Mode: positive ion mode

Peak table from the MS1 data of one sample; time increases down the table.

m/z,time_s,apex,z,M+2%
379.835,5,3.8e1,-,-
267.894,5,2.7e1,-,-
340.813,6,2.9e1,-,-
301.854,6,2.8e1,-,-
265.862,6,2.6e1,-,-
149.932,7,6.6e1,-,-
339.816,7,4.1e1,-,-
183.959,7,2.3e1,-,-
177.055,8,3.1e1,-,-
382.836,8,7.0e1,-,-
298.082,8,2.6e1,-,-
102.088,8,2.3e1,-,-
138.974,9,5.9e1,-,-
178.990,9,3.6e1,-,-
298.856,9,3.2e1,-,-
142.957,10,3.5e1,-,-
100.965,10,3.2e1,-,-
491.745,10,2.3e1,-,-
146.954,10,2.8e1,-,-
159.968,11,2.9e1,-,-
183.964,11,2.6e1,-,-
267.900,11,2.4e1,-,-
385.838,12,4.7e1,-,-
144.962,12,2.9e1,-,-
116.952,12,4.8e1,-,-
142.991,13,8.2e1,-,-
382.832,13,6.8e1,-,-
102.963,13,2.4e1,-,-
147.942,13,8.6e1,-,-
185.985,13,3.9e1,-,-
345.814,13,2.7e1,-,-
112.958,14,2.9e1,-,-
377.836,14,2.8e1,-,-
300.861,14,3.4e1,-,-
378.840,15,3.1e1,-,-
343.810,15,3.5e1,-,-
342.806,15,2.8e1,-,-
147.940,16,9.1e1,-,-
281.046,16,4.9e1,-,-
223.065,16,2.9e1,-,-
339.812,16,3.5e1,-,-
267.888,16,2.4e1,-,-
188.977,17,3.5e1,-,-
161.967,17,3.5e1,-,-
258.872,17,3.3e1,-,-
102.089,17,2.5e1,-,-
185.987,17,4.4e1,-,-
177.052,17,3.6e1,-,-
159.964,17,3.6e1,-,-
144.964,17,3.5e1,-,-
117.963,18,8.5e1,-,-
341.813,19,4.1e1,-,-
344.805,19,3.1e1,-,-
378.833,19,3.0e1,-,-
385.832,20,4.6e1,-,-
381.834,20,3.9e1,-,-
386.836,21,6.0e1,-,-
149.932,21,5.0e1,-,-
178.989,21,4.1e1,-,-
345.809,21,2.5e1,-,-
183.962,21,2.5e1,-,-
383.838,22,6.3e1,-,-
178.991,22,3.9e1,-,-
161.969,22,3.7e1,-,-
339.812,22,3.6e1,-,-
298.852,22,3.1e1,-,-
116.953,23,5.9e1,-,-
281.050,23,5.2e1,-,-
100.957,23,2.7e1,-,-
388.842,24,3.7e1,-,-
155.967,24,2.4e1,-,-
159.968,24,3.5e1,-,-
139.962,25,3.3e1,-,-
149.024,25,3.1e1,-,-
156.974,25,2.7e1,-,-
342.811,26,2.9e1,-,-
182.959,27,9.8e1,-,-
388.838,27,3.1e1,-,-
177.055,27,2.9e1,-,-
378.839,28,3.5e1,-,-
223.063,28,3.5e1,-,-
382.838,29,7.7e1,-,-
126.968,29,2.9e1,-,-
385.837,30,4.3e1,-,-
379.837,30,3.5e1,-,-
380.835,31,6.3e1,-,-
281.048,31,5.9e1,-,-
100.961,32,4.1e1,-,-
142.959,32,4.0e1,-,-
146.956,32,3.4e1,-,-
341.809,32,3.9e1,-,-
125.966,33,5.3e1,-,-
149.934,33,6.3e1,-,-
259.849,33,2.8e1,-,-
302.852,34,2.9e1,-,-
377.832,34,2.8e1,-,-
344.808,34,2.5e1,-,-
149.024,34,2.3e1,-,-
300.862,34,3.1e1,-,-
298.081,34,2.8e1,-,-
